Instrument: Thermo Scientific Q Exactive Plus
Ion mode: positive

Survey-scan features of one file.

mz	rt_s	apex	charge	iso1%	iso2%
287.1463	47	8.5e5	-	-	-
158.0925	47	8.3e5	-	-	-
101.0710	47	8.3e5	-	-	-
314.1083	47	7.6e5	-	-	-
326.0308	47	7.1e5	-	-	-
209.6184	47	6.6e5	-	-	-
313.1130	47	6.0e5	-	-	-
432.1711	47	5.0e5	-	-	-
434.2244	47	4.1e6	1	21	-
205.0684	47	4.0e6	-	-	-
261.0371	47	4.0e6	-	-	-
236.1130	47	3.8e6	-	-	-
164.0918	47	3.8e6	-	-	-
490.1764	47	3.4e6	-	-	-
180.0867	47	3.1e6	-	-	-
117.1023	47	3.0e6	-	-	-
157.0610	47	2.9e6	-	-	-
191.1026	47	2.2e6	-	-	-
383.1158	47	2.2e6	-	-	-
208.6107	47	2.0e6	2	24	-
192.0866	47	1.9e6	-	-	-
129.0660	47	1.6e6	-	-	-
279.0476	47	1.5e6	-	-	-
546.2025	47	1.5e6	-	-	-
320.1451	47	1.4e6	-	-	-
249.0372	47	1.4e6	-	-	-
282.1186	47	1.3e6	-	-	-
280.0486	47	1.2e6	-	-	-
282.0870	47	1.2e6	-	-	-
262.1035	47	1.2e6	-	-	-
165.0758	47	1.1e6	-	-	-
325.1134	47	1.1e6	-	-	-
221.1132	47	1.0e6	-	-	-
248.1243	47	9.4e5	-	-	-
360.1499	47	9.3e5	-	-	-
187.0713	47	9.1e5	-	-	-
192.0555	47	8.8e5	-	-	-
91.0390	47	7.8e5	-	-	-
334.1608	47	7.4e5	-	-	-
264.1079	47	6.7e5	-	-	-
218.1138	47	6.5e5	-	-	-
462.1817	47	6.2e5	-	-	-
251.0527	47	5.5e5	-	-	-
205.0821	48	4.1e6	-	-	-
163.0601	48	4.0e6	-	-	-
97.0284	48	3.7e6	-	-	-
276.1191	48	3.6e6	-	-	-
145.0496	48	3.5e6	-	-	-
127.0390	48	3.4e6	-	-	-
205.1183	48	2.8e6	1	15	-
161.1286	48	2.5e6	-	-	-
175.5948	48	2.3e6	-	-	-
422.1057	48	2.3e6	-	-	-
235.0925	48	2.3e6	-	-	-
280.1027	48	2.0e6	-	-	-
199.6053	48	1.6e6	-	-	-
249.1081	48	1.6e6	-	-	-
216.0438	48	1.1e6	-	-	-
351.0688	48	9.6e5	-	-	-
250.0921	48	7.7e5	-	-	-
384.1498	49	4.2e6	-	-	-
224.0587	49	3.9e6	-	-	-
325.1603	49	3.6e6	-	-	-
311.1447	49	3.1e6	-	-	-
292.1026	49	2.9e6	-	-	-
117.0676	49	2.3e6	-	-	-
305.1343	49	2.1e6	-	-	-
126.0663	49	1.7e6	-	-	-
98.0600	49	1.5e6	-	-	-
531.2029	49	1.3e6	-	-	-
220.0817	49	1.1e6	-	-	-
99.0441	49	1.1e6	-	-	-
109.0283	49	8.7e5	-	-	-
312.1287	49	3.9e6	-	-	-
341.1553	49	3.8e6	-	-	-
277.1029	49	3.8e6	-	-	-
96.0443	49	3.3e6	-	-	-
117.0545	49	1.2e6	-	-	-
246.1086	49	1.2e6	-	-	-
263.0873	49	1.0e6	-	-	-
201.0868	49	9.2e5	-	-	-
140.0705	49	8.6e5	-	-	-
202.1073	49	5.1e5	-	-	-
280.1390	50	4.1e6	-	-	-
219.0977	50	3.8e6	-	-	-
233.1497	50	3.3e6	-	-	-
190.1073	50	3.2e6	-	-	-
134.0271	50	2.3e6	-	-	-
256.0815	50	2.2e6	-	-	-
244.0928	50	1.9e6	-	-	-
278.1238	50	1.7e6	-	-	-
216.0982	50	1.5e6	-	-	-
83.0493	50	1.5e6	-	-	-
214.0822	50	1.4e6	-	-	-
246.1338	50	1.2e6	-	-	-
233.0423	50	8.7e5	-	-	-
111.0440	50	7.2e5	-	-	-
81.0337	50	6.6e5	-	-	-
262.0388	50	5.9e5	-	-	-
342.1394	50	5.6e5	-	-	-
206.0660	50	4.8e5	-	-	-
217.1548	51	4.2e6	-	-	-
276.1078	51	4.1e6	-	-	-
91.0542	51	3.9e6	-	-	-
245.1497	51	3.8e6	-	-	-
247.1289	51	3.8e6	-	-	-
291.1915	51	3.5e6	-	-	-
162.0585	51	3.5e6	-	-	-
497.1975	51	3.3e6	-	-	-
239.0520	51	3.2e6	-	-	-
158.1178	51	3.2e6	-	-	-
218.1024	51	3.1e6	-	-	-
160.1462	51	3.0e6	-	-	-
158.0813	51	2.9e6	-	-	-
224.5516	51	2.8e6	-	-	-
321.2020	51	2.6e6	-	-	-
315.1776	51	2.5e6	-	-	-
195.1128	51	2.4e6	-	-	-
233.1133	51	2.4e6	-	-	-
215.1756	51	2.3e6	-	-	-
288.1917	51	2.2e6	-	-	-
95.0491	51	2.2e6	-	-	-
189.1597	51	2.2e6	-	-	-
321.1290	51	2.1e6	-	-	-
126.0120	51	2.1e6	-	-	-
188.0918	51	2.1e6	-	-	-
195.5306	51	2.0e6	-	-	-
213.1234	51	2.0e6	-	-	-
264.0901	51	2.0e6	-	-	-
190.0822	51	1.9e6	-	-	-
119.0835	51	1.8e6	-	-	-
433.1864	51	1.8e6	-	-	-
121.0646	51	1.8e6	-	-	-
262.1286	51	1.7e6	-	-	-
102.0913	51	1.6e6	-	-	-
180.1020	51	1.6e6	-	-	-
194.1177	51	1.6e6	-	-	-
448.0955	51	1.6e6	-	-	-
212.1029	51	1.5e6	-	-	-
220.1180	51	1.4e6	-	-	-
277.1396	51	1.3e6	-	-	-
87.0264	51	1.3e6	-	-	-
226.1074	51	1.3e6	-	-	-
235.1188	51	1.3e6	-	-	-
226.1186	51	1.3e6	-	-	-
286.1399	51	1.3e6	-	-	-
149.1076	51	1.2e6	-	-	-
278.1791	51	1.2e6	-	-	-
115.0502	51	1.2e6	-	-	-
257.1131	51	1.1e6	-	-	-
129.0545	51	1.1e6	-	-	-
304.1503	51	1.1e6	-	-	-
272.1241	51	1.0e6	-	-	-
246.1448	51	1.0e6	-	-	-
307.1499	51	1.0e6	-	-	-
172.0604	51	1.0e6	-	-	-
184.0604	51	1.0e6	-	-	-
321.1656	51	9.7e5	-	-	-
335.1101	51	9.7e5	-	-	-
122.0964	51	9.5e5	-	-	-
166.0724	51	9.5e5	-	-	-
110.0349	51	9.4e5	-	-	-
303.1299	51	9.3e5	-	-	-
351.1760	51	9.0e5	-	-	-
242.0425	51	8.7e5	-	-	-
232.1292	51	8.1e5	-	-	-
274.1398	51	8.1e5	-	-	-
275.1237	51	8.0e5	-	-	-
176.1110	51	8.0e5	-	-	-
103.0390	51	7.8e5	-	-	-
248.1131	51	7.4e5	-	-	-
115.0389	51	6.9e5	-	-	-
176.0376	51	6.8e5	-	-	-
212.1127	51	6.3e5	-	-	-
234.1337	51	5.7e5	-	-	-
189.0869	51	5.5e5	-	-	-
97.4241	51	5.0e5	-	-	-
190.0709	52	2.7e6	-	-	-
294.1546	52	1.5e6	-	-	-
159.0289	53	6.9e5	-	-	-
86.0934	53	5.5e5	-	-	-
214.0588	53	5.1e5	-	-	-
264.1442	54	7.8e5	-	-	-
151.0965	54	4.0e6	-	-	-
353.1918	54	2.2e6	1	20	-
279.1339	54	1.8e6	-	-	-
255.1452	54	1.8e6	-	-	-
238.1187	54	1.4e6	-	-	-
189.0524	54	1.3e6	-	-	-
282.1911	54	1.3e6	-	-	-
268.1403	54	1.0e6	-	-	-
168.1231	54	8.8e5	-	-	-
384.1224	54	7.4e5	-	-	-
147.0653	54	6.3e5	-	-	-
196.1543	54	5.8e5	-	-	-
82.5373	54	4.9e5	-	-	-
87.0935	54	4.8e5	-	-	-
203.0316	55	1.4e6	-	-	-
175.0017	55	1.4e6	-	-	-
182.1022	55	1.0e6	-	-	-
